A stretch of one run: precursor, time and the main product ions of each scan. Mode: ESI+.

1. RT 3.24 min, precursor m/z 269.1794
| mass | abundance |
| :--- | :--- |
| 107.0526 | 36 |
| 109.1006 | 44 |
| 113.9655 | 42 |
| 125.0595 | 35 |
| 127.0726 | 42 |
| 147.1134 | 39 |
| 165.0688 | 52 |
| 169.0632 | 55 |
| 175.0694 | 39 |
| 177.1238 | 41 |
| 209.1188 | 45 |
| 210.9775 | 35 |
| 221.0556 | 45 |
| 231.0178 | 44 |
| 248.9283 | 39 |
| 261.0503 | 33 |
| 267.1200 | 80 |
| 267.1550 | 100 |

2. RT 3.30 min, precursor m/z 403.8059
| mass | abundance |
| :--- | :--- |
| 175.1352 | 26 |
| 232.1353 | 32 |
| 233.0762 | 34 |
| 254.1358 | 35 |
| 267.1170 | 27 |
| 293.0811 | 33 |
| 296.0663 | 25 |
| 312.1848 | 35 |
| 320.1781 | 30 |
| 350.6830 | 39 |
| 364.0941 | 36 |
| 373.1490 | 32 |
| 383.1910 | 33 |
| 395.2270 | 100 |
| 395.7136 | 28 |
| 396.2213 | 33 |
| 401.1204 | 42 |
| 402.1094 | 26 |

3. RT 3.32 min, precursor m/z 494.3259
| mass | abundance |
| :--- | :--- |
| 125.0018 | 85 |
| 164.0809 | 87 |
| 191.1112 | 74 |
| 197.8714 | 68 |
| 206.0296 | 76 |
| 279.9287 | 69 |
| 280.0852 | 85 |
| 297.1522 | 69 |
| 302.0300 | 68 |
| 315.1591 | 68 |
| 317.1516 | 69 |
| 349.2127 | 66 |
| 366.9933 | 74 |
| 429.8593 | 73 |
| 433.1746 | 73 |
| 439.4471 | 82 |
| 479.2128 | 79 |
| 488.5410 | 100 |

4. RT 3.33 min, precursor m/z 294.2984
| mass | abundance |
| :--- | :--- |
| 98.9219 | 39 |
| 108.0019 | 43 |
| 142.1202 | 86 |
| 145.0115 | 39 |
| 154.1197 | 31 |
| 157.0985 | 35 |
| 160.1322 | 100 |
| 167.1051 | 34 |
| 180.9207 | 30 |
| 211.1395 | 32 |
| 235.1742 | 42 |
| 237.0885 | 33 |
| 250.1135 | 49 |
| 254.0185 | 39 |
| 277.1886 | 43 |
| 278.7745 | 35 |
| 285.1198 | 54 |
| 292.7815 | 46 |

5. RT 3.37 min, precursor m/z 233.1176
| mass | abundance |
| :--- | :--- |
| 93.9027 | 89 |
| 142.0173 | 100 |
| 159.2006 | 80 |
| 193.9385 | 57 |
| 201.0556 | 93 |
| 211.1250 | 15 |
| 216.1569 | 72 |

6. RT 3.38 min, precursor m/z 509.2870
| mass | abundance |
| :--- | :--- |
| 115.0515 | 21 |
| 137.0669 | 23 |
| 137.0925 | 26 |
| 153.0543 | 22 |
| 177.9060 | 22 |
| 181.0478 | 100 |
| 182.0493 | 22 |
| 199.0590 | 46 |
| 220.0774 | 21 |
| 234.9758 | 23 |
| 258.0880 | 29 |
| 293.1016 | 23 |
| 343.1040 | 43 |
| 349.2126 | 25 |
| 403.0237 | 24 |
| 433.9908 | 22 |
| 437.2346 | 24 |
| 507.3192 | 21 |

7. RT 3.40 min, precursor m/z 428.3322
| mass | abundance |
| :--- | :--- |
| 131.0560 | 51 |
| 168.1150 | 67 |
| 177.1138 | 49 |
| 178.1131 | 49 |
| 190.1303 | 51 |
| 199.1195 | 46 |
| 206.1410 | 64 |
| 219.0307 | 49 |
| 221.1405 | 46 |
| 243.1445 | 51 |
| 249.0571 | 48 |
| 309.1928 | 100 |
| 335.0494 | 47 |
| 343.6715 | 50 |
| 351.1155 | 53 |
| 384.2319 | 48 |
| 397.7637 | 48 |
| 418.2338 | 48 |

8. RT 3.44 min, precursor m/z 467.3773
| mass | abundance |
| :--- | :--- |
| 102.0697 | 41 |
| 129.9693 | 54 |
| 133.0844 | 57 |
| 144.0713 | 49 |
| 157.8602 | 51 |
| 271.9687 | 48 |
| 295.6829 | 45 |
| 317.6975 | 45 |
| 329.1023 | 46 |
| 400.1286 | 54 |
| 458.7900 | 45 |
| 459.2844 | 100 |
| 459.7800 | 47 |
| 460.2794 | 50 |
| 461.0867 | 54 |
| 461.2639 | 90 |
| 462.2454 | 47 |
| 465.2439 | 57 |

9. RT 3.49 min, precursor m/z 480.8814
| mass | abundance |
| :--- | :--- |
| 105.1097 | 37 |
| 166.0886 | 39 |
| 168.0790 | 36 |
| 179.0280 | 37 |
| 199.1331 | 39 |
| 210.1172 | 36 |
| 217.0942 | 40 |
| 225.0770 | 40 |
| 254.1360 | 100 |
| 295.6967 | 43 |
| 361.1082 | 41 |
| 364.7059 | 37 |
| 370.2372 | 41 |
| 437.9883 | 36 |
| 444.3625 | 36 |
| 458.7993 | 52 |
| 472.7873 | 40 |
| 473.2980 | 41 |

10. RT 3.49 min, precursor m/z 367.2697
| mass | abundance |
| :--- | :--- |
| 104.8528 | 52 |
| 121.0620 | 45 |
| 133.0363 | 56 |
| 163.0400 | 38 |
| 251.1264 | 46 |
| 276.0931 | 30 |
| 289.0852 | 32 |
| 291.1189 | 51 |
| 298.9599 | 57 |
| 307.0795 | 25 |
| 309.1573 | 42 |
| 320.1391 | 24 |
| 323.1405 | 42 |
| 323.2157 | 42 |
| 331.1525 | 42 |
| 331.1815 | 39 |
| 349.1979 | 33 |
| 365.1899 | 100 |

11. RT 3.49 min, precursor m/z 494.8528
| mass | abundance |
| :--- | :--- |
| 137.0623 | 35 |
| 210.1085 | 37 |
| 241.1288 | 40 |
| 298.1760 | 33 |
| 355.7621 | 36 |
| 362.9788 | 34 |
| 435.1360 | 33 |
| 435.2439 | 43 |
| 438.9592 | 42 |
| 445.2103 | 39 |
| 483.2838 | 100 |
| 483.7727 | 70 |
| 484.8052 | 39 |
| 491.7881 | 70 |
| 492.2921 | 36 |
| 493.2213 | 40 |
| 493.2720 | 40 |
| 493.3163 | 39 |

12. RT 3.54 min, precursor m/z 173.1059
| mass | abundance |
| :--- | :--- |
| 115.0430 | 67 |
| 128.9911 | 61 |
| 130.0101 | 58 |
| 132.0041 | 74 |
| 132.9995 | 65 |
| 134.9411 | 84 |
| 139.0520 | 100 |
| 146.1303 | 97 |
| 162.0682 | 54 |
| 162.9739 | 40 |

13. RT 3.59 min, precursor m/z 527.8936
| mass | abundance |
| :--- | :--- |
| 221.1329 | 87 |
| 222.0690 | 91 |
| 232.1265 | 75 |
| 295.0742 | 81 |
| 301.1767 | 83 |
| 306.6684 | 77 |
| 317.6872 | 85 |
| 318.3793 | 87 |
| 336.0851 | 89 |
| 339.1346 | 74 |
| 343.1003 | 89 |
| 360.1713 | 81 |
| 375.2127 | 79 |
| 387.2653 | 70 |
| 443.9812 | 100 |
| 481.2411 | 75 |
| 524.8188 | 77 |
| 526.1555 | 91 |

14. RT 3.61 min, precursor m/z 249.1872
| mass | abundance |
| :--- | :--- |
| 95.0478 | 76 |
| 118.0852 | 90 |
| 129.0431 | 100 |
| 130.9991 | 90 |
| 142.9485 | 84 |
| 156.9888 | 58 |
| 232.0809 | 62 |
| 233.1158 | 88 |
| 234.0343 | 68 |
| 247.1233 | 70 |

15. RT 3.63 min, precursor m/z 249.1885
| mass | abundance |
| :--- | :--- |
| 98.9912 | 55 |
| 107.0856 | 60 |
| 159.0275 | 22 |
| 173.0898 | 72 |
| 191.0204 | 59 |
| 202.0897 | 60 |
| 208.9793 | 64 |
| 217.1177 | 76 |
| 224.1257 | 100 |
| 229.0532 | 71 |
| 233.0854 | 78 |
| 233.1189 | 17 |
| 247.1039 | 76 |

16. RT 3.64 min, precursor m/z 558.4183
| mass | abundance |
| :--- | :--- |
| 131.0765 | 77 |
| 177.1077 | 100 |
| 195.0821 | 66 |
| 196.1648 | 59 |
| 216.0341 | 59 |
| 221.1357 | 73 |
| 243.1552 | 64 |
| 244.1573 | 67 |
| 265.1564 | 69 |
| 286.1727 | 73 |
| 304.9213 | 66 |
| 309.1859 | 62 |
| 309.6970 | 95 |
| 350.0165 | 75 |
| 452.1401 | 64 |
| 494.3290 | 70 |
| 511.6630 | 64 |
| 530.6563 | 77 |

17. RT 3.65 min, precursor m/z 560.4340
| mass | abundance |
| :--- | :--- |
| 177.1133 | 100 |
| 221.1396 | 90 |
| 227.0936 | 66 |
| 243.1538 | 55 |
| 287.1814 | 69 |
| 322.1931 | 62 |
| 356.1600 | 69 |
| 364.0751 | 64 |
| 375.2277 | 57 |
| 492.1234 | 57 |
| 528.5129 | 66 |
| 529.1169 | 57 |
| 533.6768 | 54 |
| 538.3207 | 62 |
| 544.0334 | 62 |
| 549.0485 | 67 |
| 557.8249 | 75 |
| 558.8474 | 61 |

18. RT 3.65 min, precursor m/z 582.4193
| mass | abundance |
| :--- | :--- |
| 112.0616 | 27 |
| 144.0808 | 27 |
| 158.9020 | 24 |
| 243.1507 | 21 |
| 245.1033 | 21 |
| 297.0738 | 26 |
| 297.1664 | 25 |
| 323.1941 | 22 |
| 325.1647 | 25 |
| 349.1866 | 27 |
| 404.9036 | 22 |
| 463.0030 | 26 |
| 492.2029 | 21 |
| 571.3447 | 22 |
| 574.1403 | 27 |
| 579.8400 | 100 |
| 580.3304 | 25 |
| 580.8510 | 38 |

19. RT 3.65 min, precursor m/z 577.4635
| mass | abundance |
| :--- | :--- |
| 152.0810 | 71 |
| 209.0943 | 65 |
| 210.0738 | 73 |
| 236.1089 | 73 |
| 293.0403 | 73 |
| 341.2336 | 66 |
| 369.1122 | 68 |
| 400.0968 | 77 |
| 401.1882 | 87 |
| 402.4567 | 69 |
| 453.9782 | 100 |
| 485.5808 | 73 |
| 491.1174 | 76 |
| 499.1454 | 71 |
| 549.3143 | 71 |
| 569.8474 | 74 |
| 571.3257 | 69 |
| 575.3071 | 84 |

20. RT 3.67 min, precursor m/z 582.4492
| mass | abundance |
| :--- | :--- |
| 97.0290 | 50 |
| 102.0657 | 47 |
| 117.0925 | 44 |
| 133.0869 | 47 |
| 146.0942 | 56 |
| 155.0871 | 39 |
| 221.1339 | 50 |
| 332.0256 | 39 |
| 353.2141 | 48 |
| 389.1585 | 40 |
| 398.1049 | 38 |
| 547.1848 | 40 |
| 560.8476 | 42 |
| 571.1875 | 46 |
| 571.8441 | 42 |
| 579.2076 | 50 |
| 579.3265 | 45 |
| 580.2836 | 100 |

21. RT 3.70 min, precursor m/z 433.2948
| mass | abundance |
| :--- | :--- |
| 108.0536 | 33 |
| 131.0509 | 51 |
| 145.0618 | 39 |
| 147.0845 | 33 |
| 157.0661 | 43 |
| 167.0819 | 39 |
| 211.1163 | 33 |
| 239.0935 | 35 |
| 295.0878 | 33 |
| 299.1594 | 32 |
| 307.1714 | 100 |
| 317.1125 | 44 |
| 349.1825 | 67 |
| 349.8116 | 41 |
| 354.0974 | 40 |
| 361.1748 | 63 |
| 374.9810 | 34 |
| 380.1858 | 32 |

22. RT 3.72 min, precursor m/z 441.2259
| mass | abundance |
| :--- | :--- |
| 91.0572 | 55 |
| 137.0995 | 76 |
| 210.1142 | 89 |
| 236.1333 | 62 |
| 239.0965 | 62 |
| 251.1436 | 82 |
| 253.1312 | 59 |
| 258.0784 | 61 |
| 319.2707 | 68 |
| 332.9582 | 62 |
| 337.1654 | 70 |
| 357.0731 | 71 |
| 357.7239 | 58 |
| 382.2061 | 79 |
| 395.0931 | 64 |
| 417.9001 | 63 |
| 438.2047 | 64 |
| 439.2290 | 100 |

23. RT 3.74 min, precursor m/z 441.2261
| mass | abundance |
| :--- | :--- |
| 106.0051 | 65 |
| 133.0870 | 63 |
| 170.0816 | 62 |
| 177.1139 | 84 |
| 221.1117 | 73 |
| 273.8357 | 62 |
| 310.0189 | 76 |
| 317.3391 | 65 |
| 320.1031 | 73 |
| 321.2684 | 62 |
| 333.3721 | 65 |
| 381.0707 | 63 |
| 381.1290 | 65 |
| 397.1286 | 84 |
| 398.1603 | 76 |
| 398.2151 | 69 |
| 411.1459 | 80 |
| 439.2058 | 100 |

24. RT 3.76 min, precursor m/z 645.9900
| mass | abundance |
| :--- | :--- |
| 133.0843 | 66 |
| 142.9343 | 74 |
| 155.0970 | 66 |
| 309.1926 | 55 |
| 333.8410 | 55 |
| 353.2126 | 55 |
| 357.8818 | 59 |
| 363.1755 | 56 |
| 400.1005 | 57 |
| 433.1039 | 61 |
| 437.9004 | 73 |
| 450.7780 | 56 |
| 467.9831 | 70 |
| 476.2423 | 55 |
| 606.1251 | 71 |
| 630.8990 | 100 |
| 637.6700 | 68 |
| 643.4014 | 61 |

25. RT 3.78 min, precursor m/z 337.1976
| mass | abundance |
| :--- | :--- |
| 117.0321 | 37 |
| 147.0433 | 52 |
| 169.1174 | 49 |
| 216.8858 | 35 |
| 227.2343 | 33 |
| 248.0216 | 57 |
| 248.0811 | 46 |
| 254.1197 | 63 |
| 263.9551 | 64 |
| 275.2039 | 41 |
| 279.0799 | 46 |
| 279.1897 | 56 |
| 311.1200 | 20 |
| 317.0838 | 43 |
| 320.8903 | 46 |
| 322.1999 | 54 |
| 335.2312 | 46 |
| 337.1966 | 100 |

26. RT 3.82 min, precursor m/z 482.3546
| mass | abundance |
| :--- | :--- |
| 139.0426 | 93 |
| 157.0835 | 83 |
| 232.1232 | 85 |
| 249.0445 | 73 |
| 269.7841 | 95 |
| 299.8274 | 73 |
| 324.2251 | 78 |
| 331.2139 | 75 |
| 365.2416 | 80 |
| 410.1621 | 72 |
| 441.1505 | 73 |
| 446.7229 | 77 |
| 453.2363 | 72 |
| 475.2652 | 98 |
| 476.9337 | 100 |
| 477.9457 | 73 |
| 479.2082 | 73 |
| 480.2194 | 75 |

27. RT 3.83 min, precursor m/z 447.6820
| mass | abundance |
| :--- | :--- |
| 123.0515 | 77 |
| 175.0904 | 62 |
| 220.9491 | 72 |
| 222.1458 | 73 |
| 240.0082 | 68 |
| 243.1507 | 100 |
| 245.1375 | 83 |
| 267.1040 | 92 |
| 274.0565 | 73 |
| 278.0871 | 68 |
| 279.1334 | 63 |
| 292.9823 | 62 |
| 311.9351 | 72 |
| 314.7391 | 68 |
| 371.1833 | 63 |
| 385.1099 | 83 |
| 387.2530 | 62 |
| 431.1515 | 98 |

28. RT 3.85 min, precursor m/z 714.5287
| mass | abundance |
| :--- | :--- |
| 113.0602 | 91 |
| 124.0823 | 97 |
| 159.0700 | 86 |
| 173.0740 | 69 |
| 208.9561 | 83 |
| 211.0960 | 90 |
| 233.1460 | 100 |
| 237.1098 | 71 |
| 237.1557 | 100 |
| 281.1051 | 91 |
| 395.1246 | 69 |
| 397.1486 | 67 |
| 415.1789 | 76 |
| 485.1247 | 76 |
| 575.2421 | 88 |
| 642.4581 | 67 |
| 711.3932 | 78 |
| 712.9110 | 83 |

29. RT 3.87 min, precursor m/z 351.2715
| mass | abundance |
| :--- | :--- |
| 111.0758 | 75 |
| 208.9619 | 84 |
| 222.0212 | 80 |
| 226.1349 | 57 |
| 250.1480 | 76 |
| 267.1593 | 73 |
| 281.1985 | 73 |
| 309.0982 | 24 |
| 310.3836 | 100 |
| 313.2334 | 67 |
| 349.1878 | 94 |
| 349.3947 | 37 |

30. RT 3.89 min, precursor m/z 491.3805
| mass | abundance |
| :--- | :--- |
| 124.0823 | 28 |
| 177.1144 | 100 |
| 199.1261 | 37 |
| 221.1389 | 63 |
| 243.1507 | 26 |
| 265.1624 | 34 |
| 266.1714 | 42 |
| 298.1689 | 27 |
| 329.1780 | 33 |
| 348.1015 | 30 |
| 353.2104 | 40 |
| 375.7289 | 25 |
| 432.1437 | 31 |
| 435.2312 | 29 |
| 448.1330 | 26 |
| 475.1394 | 26 |
| 489.2211 | 27 |
| 489.2712 | 35 |

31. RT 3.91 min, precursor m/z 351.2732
| mass | abundance |
| :--- | :--- |
| 119.0820 | 47 |
| 129.1539 | 43 |
| 135.0891 | 45 |
| 176.0767 | 74 |
| 191.1331 | 51 |
| 203.8303 | 100 |
| 204.9142 | 66 |
| 239.1058 | 43 |
| 270.1601 | 66 |
| 275.0656 | 58 |
| 284.9887 | 62 |
| 292.1416 | 77 |
| 313.0327 | 59 |
| 313.9453 | 54 |
| 315.2018 | 68 |
| 321.6861 | 72 |
| 349.1905 | 49 |
| 351.2683 | 15 |

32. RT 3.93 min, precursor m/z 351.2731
| mass | abundance |
| :--- | :--- |
| 137.0670 | 16 |
| 152.0516 | 30 |
| 160.1310 | 24 |
| 196.1201 | 19 |
| 274.9964 | 21 |
| 285.2073 | 21 |
| 292.9552 | 16 |
| 293.1329 | 22 |
| 295.2212 | 21 |
| 305.0881 | 19 |
| 311.1906 | 20 |
| 322.9903 | 19 |
| 333.2017 | 18 |
| 335.1989 | 16 |
| 340.2603 | 27 |
| 349.1586 | 17 |
| 349.1958 | 100 |
| 349.2797 | 17 |

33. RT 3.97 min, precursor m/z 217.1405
| mass | abundance |
| :--- | :--- |
| 104.1003 | 89 |
| 119.0842 | 64 |
| 156.9661 | 84 |
| 168.9133 | 100 |
| 170.1051 | 64 |
| 187.9306 | 44 |
| 196.9655 | 29 |
| 215.1663 | 80 |

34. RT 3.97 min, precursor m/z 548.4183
| mass | abundance |
| :--- | :--- |
| 85.0914 | 30 |
| 155.0961 | 26 |
| 177.1119 | 68 |
| 221.1405 | 100 |
| 261.0956 | 24 |
| 285.0023 | 25 |
| 303.0685 | 23 |
| 309.1878 | 43 |
| 353.2144 | 39 |
| 361.2028 | 22 |
| 380.0347 | 27 |
| 403.2158 | 28 |
| 406.2344 | 22 |
| 416.3194 | 23 |
| 433.2203 | 25 |
| 435.0489 | 23 |
| 483.2752 | 23 |
| 526.4930 | 24 |

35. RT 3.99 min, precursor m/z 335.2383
| mass | abundance |
| :--- | :--- |
| 128.0616 | 66 |
| 137.0576 | 47 |
| 167.0742 | 76 |
| 204.1316 | 35 |
| 214.0555 | 60 |
| 230.9030 | 76 |
| 237.1248 | 62 |
| 244.9912 | 83 |
| 247.0262 | 43 |
| 262.1093 | 35 |
| 268.0350 | 100 |
| 333.1616 | 72 |
| 333.1907 | 59 |

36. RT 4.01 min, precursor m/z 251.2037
| mass | abundance |
| :--- | :--- |
| 117.8431 | 73 |
| 133.9651 | 83 |
| 146.9952 | 48 |
| 151.0814 | 100 |
| 173.0636 | 90 |
| 190.1193 | 94 |
| 195.0987 | 87 |
| 199.1133 | 96 |
| 211.9789 | 56 |
| 241.1070 | 87 |
| 249.1089 | 73 |

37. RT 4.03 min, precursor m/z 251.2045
| mass | abundance |
| :--- | :--- |
| 119.0864 | 24 |
| 133.1052 | 52 |
| 176.0530 | 74 |
| 179.9798 | 86 |
| 189.0426 | 56 |
| 191.1057 | 68 |
| 191.1608 | 41 |
| 194.0031 | 70 |
| 216.2214 | 33 |
| 218.1305 | 55 |
| 223.9827 | 47 |
| 233.0855 | 35 |
| 249.1400 | 100 |
| 249.1735 | 61 |
| 249.2897 | 20 |
| 251.2069 | 14 |

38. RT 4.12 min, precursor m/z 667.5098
| mass | abundance |
| :--- | :--- |
| 221.1358 | 53 |
| 243.1556 | 56 |
| 266.1698 | 54 |
| 287.1819 | 55 |
| 331.6969 | 58 |
| 349.2361 | 56 |
| 461.2463 | 58 |
| 495.2644 | 66 |
| 588.0197 | 53 |
| 594.3436 | 55 |
| 601.6724 | 72 |
| 618.6505 | 58 |
| 631.0266 | 66 |
| 641.1849 | 52 |
| 646.0264 | 50 |
| 665.2135 | 100 |
| 665.3661 | 54 |
| 665.7607 | 53 |

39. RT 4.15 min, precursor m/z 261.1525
| mass | abundance |
| :--- | :--- |
| 74.9261 | 32 |
| 140.8394 | 88 |
| 173.0119 | 84 |
| 177.9970 | 61 |
| 179.9351 | 68 |
| 193.1171 | 51 |
| 202.0650 | 70 |
| 210.1237 | 35 |
| 235.0957 | 100 |
| 238.1569 | 89 |
| 259.2444 | 56 |

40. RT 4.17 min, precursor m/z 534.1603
| mass | abundance |
| :--- | :--- |
| 133.0850 | 78 |
| 155.1018 | 71 |
| 177.1130 | 82 |
| 221.1377 | 82 |
| 262.9971 | 54 |
| 279.8166 | 62 |
| 294.8498 | 63 |
| 309.1719 | 56 |
| 318.6856 | 53 |
| 331.2008 | 75 |
| 339.1979 | 100 |
| 407.7413 | 51 |
| 408.2558 | 57 |
| 458.0426 | 59 |
| 484.7632 | 52 |
| 504.6534 | 89 |
| 518.8879 | 60 |
| 521.5568 | 56 |

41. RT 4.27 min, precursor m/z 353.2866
| mass | abundance |
| :--- | :--- |
| 127.0127 | 48 |
| 133.1126 | 40 |
| 163.0738 | 48 |
| 167.0647 | 38 |
| 207.0658 | 45 |
| 218.1608 | 15 |
| 245.9245 | 61 |
| 269.0831 | 37 |
| 282.1016 | 60 |
| 295.0789 | 38 |
| 307.8240 | 45 |
| 312.0702 | 41 |
| 317.1955 | 39 |
| 333.0905 | 51 |
| 335.1748 | 49 |
| 351.2010 | 100 |
| 351.2364 | 30 |

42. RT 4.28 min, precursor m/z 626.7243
| mass | abundance |
| :--- | :--- |
| 146.0901 | 34 |
| 243.1528 | 100 |
| 279.8200 | 34 |
| 287.1610 | 41 |
| 300.1805 | 56 |
| 331.2034 | 59 |
| 363.1964 | 34 |
| 391.9841 | 43 |
| 395.8944 | 34 |
| 397.1188 | 36 |
| 513.3004 | 37 |
| 535.7131 | 34 |
| 593.1321 | 35 |
| 594.3298 | 37 |
| 595.3297 | 39 |
| 615.1223 | 38 |
| 620.8256 | 34 |
| 623.3823 | 46 |

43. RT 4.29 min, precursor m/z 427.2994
| mass | abundance |
| :--- | :--- |
| 139.0808 | 39 |
| 189.1062 | 44 |
| 249.0833 | 34 |
| 257.2458 | 31 |
| 287.1036 | 39 |
| 330.0502 | 32 |
| 346.9567 | 31 |
| 351.1170 | 30 |
| 354.4360 | 30 |
| 359.2402 | 36 |
| 369.1940 | 41 |
| 374.2007 | 32 |
| 384.2023 | 42 |
| 408.2800 | 39 |
| 417.1497 | 31 |
| 424.7889 | 39 |
| 425.2532 | 100 |
| 425.6958 | 30 |

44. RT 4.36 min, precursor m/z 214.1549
| mass | abundance |
| :--- | :--- |
| 173.9974 | 15 |
| 205.0061 | 100 |

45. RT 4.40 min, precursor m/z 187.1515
| mass | abundance |
| :--- | :--- |
| 91.9388 | 68 |
| 95.0850 | 62 |
| 97.0980 | 35 |
| 113.8725 | 38 |
| 116.9509 | 58 |
| 125.0935 | 54 |
| 131.1112 | 58 |
| 143.9572 | 63 |
| 145.1042 | 77 |
| 147.0996 | 58 |
| 148.1053 | 66 |
| 148.9954 | 52 |
| 163.1169 | 52 |
| 168.0770 | 86 |
| 169.0484 | 65 |
| 170.9190 | 100 |
| 174.9674 | 62 |

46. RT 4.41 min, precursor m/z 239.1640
| mass | abundance |
| :--- | :--- |
| 95.0850 | 100 |
| 109.1011 | 87 |
| 113.9405 | 69 |
| 121.8519 | 52 |
| 123.0851 | 63 |
| 163.0736 | 67 |
| 179.0339 | 76 |
| 191.0458 | 65 |
| 212.1101 | 91 |
| 216.7696 | 93 |

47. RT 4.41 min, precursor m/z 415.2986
| mass | abundance |
| :--- | :--- |
| 125.0946 | 80 |
| 133.0689 | 100 |
| 167.0723 | 96 |
| 191.0663 | 85 |
| 192.9153 | 71 |
| 227.1231 | 69 |
| 272.9322 | 69 |
| 312.0313 | 67 |
| 323.2025 | 87 |
| 351.1131 | 78 |
| 353.2268 | 84 |
| 364.1036 | 75 |
| 379.1171 | 95 |
| 388.9835 | 73 |
| 391.1687 | 71 |
| 396.2505 | 78 |
| 398.2734 | 67 |
| 413.2680 | 62 |

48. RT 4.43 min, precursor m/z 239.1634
| mass | abundance |
| :--- | :--- |
| 96.9354 | 54 |
| 97.0922 | 48 |
| 109.1095 | 79 |
| 111.1141 | 57 |
| 112.8640 | 67 |
| 153.0870 | 57 |
| 158.1234 | 55 |
| 170.0590 | 81 |
| 173.0774 | 73 |
| 179.0713 | 58 |
| 191.0404 | 100 |
| 198.1214 | 78 |
| 218.0931 | 73 |
| 219.9485 | 64 |
| 221.1158 | 61 |
| 221.9214 | 52 |
| 237.1119 | 87 |
| 239.1622 | 72 |

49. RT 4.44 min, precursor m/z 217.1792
| mass | abundance |
| :--- | :--- |
| 106.9419 | 89 |
| 110.9736 | 13 |
| 121.1062 | 65 |
| 128.9871 | 49 |
| 153.0929 | 57 |
| 174.0080 | 71 |
| 177.0871 | 92 |
| 179.0739 | 56 |
| 181.0714 | 49 |
| 187.0594 | 61 |
| 199.1331 | 100 |
| 200.1320 | 42 |

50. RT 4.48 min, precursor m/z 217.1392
| mass | abundance |
| :--- | :--- |
| 78.9261 | 69 |
| 113.9682 | 68 |
| 154.9912 | 82 |
| 159.1586 | 53 |
| 172.9832 | 73 |
| 178.0953 | 70 |
| 178.1431 | 100 |
| 189.0871 | 58 |
| 214.9278 | 50 |
| 215.0971 | 55 |

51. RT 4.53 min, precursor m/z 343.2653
| mass | abundance |
| :--- | :--- |
| 135.1776 | 24 |
| 217.0539 | 47 |
| 217.1917 | 80 |
| 245.1057 | 73 |
| 246.9928 | 82 |
| 253.2050 | 67 |
| 272.9453 | 38 |
| 279.1810 | 100 |
| 281.1763 | 76 |
| 308.2254 | 45 |
| 329.1252 | 42 |
| 341.2092 | 76 |

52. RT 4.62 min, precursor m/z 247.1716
| mass | abundance |
| :--- | :--- |
| 95.0850 | 54 |
| 104.9653 | 63 |
| 129.0639 | 47 |
| 135.0018 | 59 |
| 173.0198 | 88 |
| 189.0268 | 72 |
| 198.9878 | 58 |
| 203.1362 | 69 |
| 206.8710 | 60 |
| 214.1116 | 71 |
| 221.9954 | 58 |
| 226.1000 | 65 |
| 226.9566 | 47 |
| 227.1365 | 59 |
| 228.0191 | 51 |
| 245.0739 | 71 |
| 245.0994 | 100 |
| 245.1573 | 60 |

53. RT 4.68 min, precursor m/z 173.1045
| mass | abundance |
| :--- | :--- |
| 117.8695 | 93 |
| 129.1114 | 82 |
| 158.0183 | 45 |
| 162.8399 | 100 |

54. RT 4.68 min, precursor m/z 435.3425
| mass | abundance |
| :--- | :--- |
| 93.0334 | 52 |
| 125.0178 | 49 |
| 135.0041 | 59 |
| 181.0525 | 61 |
| 213.9224 | 75 |
| 215.0123 | 51 |
| 228.8401 | 64 |
| 299.1915 | 52 |
| 324.1762 | 67 |
| 343.2044 | 46 |
| 347.1085 | 64 |
| 360.1949 | 46 |
| 376.9580 | 48 |
| 377.1821 | 54 |
| 394.4541 | 42 |
| 396.9361 | 45 |
| 414.6698 | 49 |
| 433.2487 | 100 |

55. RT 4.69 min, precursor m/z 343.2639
| mass | abundance |
| :--- | :--- |
| 74.9829 | 11 |
| 147.0874 | 13 |
| 177.0927 | 10 |
| 213.1662 | 13 |
| 225.7828 | 11 |
| 226.2130 | 18 |
| 227.2174 | 11 |
| 240.1725 | 12 |
| 240.2334 | 100 |
| 241.2358 | 10 |
| 242.2308 | 10 |
| 267.0009 | 12 |
| 278.1279 | 12 |
| 281.0227 | 13 |
| 292.2004 | 11 |
| 299.2947 | 13 |
| 308.2952 | 11 |
| 314.1368 | 12 |

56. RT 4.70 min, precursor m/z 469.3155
| mass | abundance |
| :--- | :--- |
| 151.1112 | 60 |
| 197.1141 | 81 |
| 233.1195 | 71 |
| 248.1763 | 62 |
| 281.0994 | 100 |
| 284.8621 | 71 |
| 303.8910 | 66 |
| 336.2574 | 60 |
| 354.0125 | 67 |
| 365.8632 | 67 |
| 379.1750 | 69 |
| 390.2324 | 59 |
| 407.2750 | 62 |
| 429.3904 | 74 |
| 439.1406 | 62 |
| 446.1779 | 59 |
| 455.1635 | 88 |
| 467.2878 | 88 |

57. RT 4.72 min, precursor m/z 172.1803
| mass | abundance |
| :--- | :--- |
| 91.9788 | 18 |
| 105.9563 | 57 |
| 112.0725 | 39 |
| 122.0979 | 100 |
| 128.1046 | 75 |
| 129.1108 | 64 |
| 130.0093 | 85 |
| 132.0058 | 66 |
| 141.0518 | 67 |
| 142.1212 | 79 |
| 143.0488 | 82 |
| 143.1298 | 89 |
| 144.0980 | 74 |
| 151.9833 | 54 |
| 168.1491 | 66 |
| 170.1580 | 70 |

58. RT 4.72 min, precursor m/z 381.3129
| mass | abundance |
| :--- | :--- |
| 95.0577 | 11 |
| 200.1261 | 91 |
| 208.1436 | 33 |
| 255.1687 | 96 |
| 266.1495 | 89 |
| 302.0447 | 40 |
| 323.2237 | 60 |
| 327.1135 | 93 |
| 343.2042 | 67 |
| 345.2348 | 53 |
| 351.2284 | 100 |
| 379.1129 | 76 |
| 379.2136 | 60 |

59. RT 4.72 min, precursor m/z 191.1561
| mass | abundance |
| :--- | :--- |
| 119.0433 | 25 |
| 120.8522 | 17 |
| 122.0979 | 29 |
| 128.1138 | 21 |
| 147.9357 | 25 |
| 148.9589 | 25 |
| 149.9587 | 23 |
| 150.9620 | 24 |
| 167.9762 | 20 |
| 172.1047 | 11 |
| 172.1503 | 100 |
| 172.2143 | 4 |
| 173.1479 | 17 |
| 174.7857 | 17 |
| 178.9672 | 18 |

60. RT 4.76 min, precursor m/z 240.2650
| mass | abundance |
| :--- | :--- |
| 109.1010 | 100 |
| 123.1203 | 82 |
| 130.9971 | 51 |
| 137.1628 | 80 |
| 141.0825 | 18 |
| 170.9734 | 62 |
| 175.0356 | 65 |
| 179.1162 | 78 |
| 184.1690 | 58 |
| 238.1442 | 64 |
| 240.2648 | 75 |

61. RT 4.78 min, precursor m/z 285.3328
| mass | abundance |
| :--- | :--- |
| 106.0854 | 29 |
| 124.0827 | 21 |
| 126.1348 | 16 |
| 132.9907 | 20 |
| 135.0132 | 24 |
| 163.1395 | 20 |
| 174.8172 | 21 |
| 191.0814 | 24 |
| 216.9218 | 20 |
| 217.1035 | 18 |
| 220.2404 | 20 |
| 221.1687 | 17 |
| 240.2298 | 100 |
| 242.2492 | 20 |
| 264.1145 | 29 |
| 265.1407 | 19 |
| 276.7356 | 21 |
| 283.1549 | 21 |

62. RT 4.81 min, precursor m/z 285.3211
| mass | abundance |
| :--- | :--- |
| 91.0536 | 30 |
| 109.1030 | 27 |
| 137.1837 | 21 |
| 138.9327 | 21 |
| 194.9574 | 22 |
| 211.0618 | 30 |
| 221.0147 | 21 |
| 221.1449 | 16 |
| 240.2274 | 100 |
| 241.2345 | 25 |
| 245.0711 | 25 |
| 268.0388 | 24 |
| 269.1836 | 17 |
| 277.7228 | 29 |
| 283.2719 | 24 |

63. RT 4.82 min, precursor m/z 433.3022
| mass | abundance |
| :--- | :--- |
| 112.9590 | 74 |
| 130.9993 | 51 |
| 155.0974 | 98 |
| 203.0786 | 81 |
| 245.1413 | 68 |
| 246.1424 | 46 |
| 257.1686 | 72 |
| 264.8685 | 74 |
| 317.1699 | 56 |
| 329.2149 | 67 |
| 350.0171 | 77 |
| 352.0603 | 100 |
| 363.2221 | 60 |
| 371.2801 | 28 |
| 388.2139 | 82 |
| 413.2440 | 44 |
| 430.6568 | 44 |
| 430.6981 | 68 |

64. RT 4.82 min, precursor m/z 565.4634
| mass | abundance |
| :--- | :--- |
| 102.0719 | 34 |
| 128.9597 | 29 |
| 177.0592 | 29 |
| 229.1560 | 29 |
| 241.1106 | 33 |
| 243.1530 | 33 |
| 280.1690 | 31 |
| 304.8454 | 29 |
| 311.2158 | 29 |
| 324.7493 | 46 |
| 370.8009 | 41 |
| 371.1500 | 30 |
| 420.9699 | 36 |
| 449.8587 | 38 |
| 502.9997 | 34 |
| 529.6400 | 31 |
| 551.3743 | 30 |
| 563.3528 | 100 |

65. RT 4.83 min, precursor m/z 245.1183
| mass | abundance |
| :--- | :--- |
| 138.1200 | 85 |
| 147.1283 | 100 |
| 155.0033 | 90 |
| 164.0736 | 91 |
| 181.1648 | 58 |
| 203.1013 | 49 |
| 209.9734 | 88 |
| 222.9033 | 75 |
| 243.1512 | 69 |

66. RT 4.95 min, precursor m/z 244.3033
| mass | abundance |
| :--- | :--- |
| 90.1066 | 79 |
| 113.0477 | 100 |
| 171.1008 | 18 |

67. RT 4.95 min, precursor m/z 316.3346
| mass | abundance |
| :--- | :--- |
| 136.0742 | 33 |
| 149.0607 | 48 |
| 151.0596 | 40 |
| 224.9012 | 29 |
| 250.2543 | 71 |
| 263.2289 | 52 |
| 266.8671 | 40 |
| 268.9909 | 32 |
| 278.2369 | 33 |
| 279.9590 | 29 |
| 279.9824 | 39 |
| 280.0923 | 38 |
| 280.2645 | 100 |
| 281.2642 | 56 |
| 282.2620 | 43 |
| 284.1399 | 41 |
| 298.2781 | 88 |
| 299.2804 | 53 |

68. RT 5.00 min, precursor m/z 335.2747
| mass | abundance |
| :--- | :--- |
| 111.0111 | 86 |
| 196.1373 | 58 |
| 234.2388 | 64 |
| 256.9614 | 78 |
| 271.0939 | 74 |
| 276.9475 | 42 |
| 295.2253 | 78 |
| 310.1251 | 46 |
| 310.7212 | 60 |
| 317.1666 | 100 |
| 332.3204 | 92 |
| 333.1371 | 52 |
| 333.1808 | 80 |
| 333.2096 | 78 |

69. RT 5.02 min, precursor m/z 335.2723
| mass | abundance |
| :--- | :--- |
| 107.0489 | 87 |
| 135.0040 | 80 |
| 144.0884 | 59 |
| 156.0855 | 50 |
| 156.8895 | 59 |
| 177.9889 | 70 |
| 223.0907 | 65 |
| 240.2834 | 78 |
| 242.9684 | 85 |
| 274.0014 | 100 |
| 277.1728 | 76 |
| 316.3025 | 100 |
| 333.2067 | 67 |

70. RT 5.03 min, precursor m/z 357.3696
| mass | abundance |
| :--- | :--- |
| 128.8333 | 23 |
| 134.1038 | 21 |
| 175.0015 | 26 |
| 202.9852 | 34 |
| 204.9633 | 26 |
| 220.9203 | 22 |
| 230.2751 | 26 |
| 253.7402 | 26 |
| 254.2458 | 100 |
| 255.2515 | 44 |
| 285.0165 | 34 |
| 296.9992 | 20 |
| 321.2161 | 24 |
| 323.2201 | 22 |
| 327.1870 | 31 |
| 327.6716 | 22 |
| 342.3126 | 26 |
| 343.2042 | 24 |

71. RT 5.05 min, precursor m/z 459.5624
| mass | abundance |
| :--- | :--- |
| 146.8920 | 7 |
| 174.0289 | 6 |
| 189.0979 | 6 |
| 212.2383 | 15 |
| 219.7506 | 5 |
| 225.0836 | 5 |
| 230.2465 | 100 |
| 231.1458 | 7 |
| 231.2494 | 13 |
| 231.8366 | 6 |
| 321.2162 | 6 |
| 368.8229 | 6 |
| 391.1607 | 7 |
| 394.2722 | 6 |
| 415.2574 | 5 |
| 427.2612 | 6 |
| 451.2109 | 8 |
| 457.2462 | 7 |

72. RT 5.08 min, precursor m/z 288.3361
| mass | abundance |
| :--- | :--- |
| 100.1093 | 69 |
| 132.0035 | 51 |
| 172.9803 | 44 |
| 195.0993 | 51 |
| 201.0534 | 54 |
| 220.0515 | 66 |
| 228.0219 | 56 |
| 228.9845 | 62 |
| 230.2476 | 75 |
| 231.2516 | 62 |
| 235.2481 | 43 |
| 240.2372 | 90 |
| 246.2863 | 51 |
| 269.2818 | 74 |
| 273.2167 | 62 |
| 273.8269 | 80 |
| 286.1397 | 100 |
| 286.2914 | 75 |

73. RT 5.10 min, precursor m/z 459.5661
| mass | abundance |
| :--- | :--- |
| 153.9868 | 21 |
| 223.0342 | 25 |
| 227.1093 | 28 |
| 230.2475 | 100 |
| 231.2516 | 31 |
| 232.2634 | 19 |
| 263.9979 | 28 |
| 282.1580 | 21 |
| 286.1734 | 24 |
| 298.1561 | 30 |
| 307.1327 | 21 |
| 346.0895 | 19 |
| 360.1567 | 31 |
| 378.1216 | 20 |
| 379.1749 | 21 |
| 398.1420 | 23 |
| 417.1655 | 22 |
| 419.1717 | 23 |

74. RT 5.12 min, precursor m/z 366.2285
| mass | abundance |
| :--- | :--- |
| 138.8976 | 95 |
| 156.0133 | 57 |
| 164.9798 | 100 |
| 204.2175 | 89 |
| 209.0805 | 91 |
| 215.0792 | 91 |
| 225.0238 | 75 |
| 230.2479 | 91 |
| 240.2362 | 59 |
| 265.1861 | 91 |
| 267.1666 | 77 |
| 289.1603 | 84 |
| 298.2420 | 59 |
| 348.2734 | 100 |
| 348.3142 | 73 |
| 351.2805 | 61 |
| 363.1161 | 64 |

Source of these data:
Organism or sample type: Homo sapiens
Acquired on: maXis
Study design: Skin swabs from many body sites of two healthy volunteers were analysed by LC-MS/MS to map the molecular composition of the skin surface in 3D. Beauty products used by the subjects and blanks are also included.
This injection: method: electrospray ionization (positive), C18 reverse phase, maXis Impact; extract: ethanol-water (1:1); material: skin swab; clinical group: healthy
Data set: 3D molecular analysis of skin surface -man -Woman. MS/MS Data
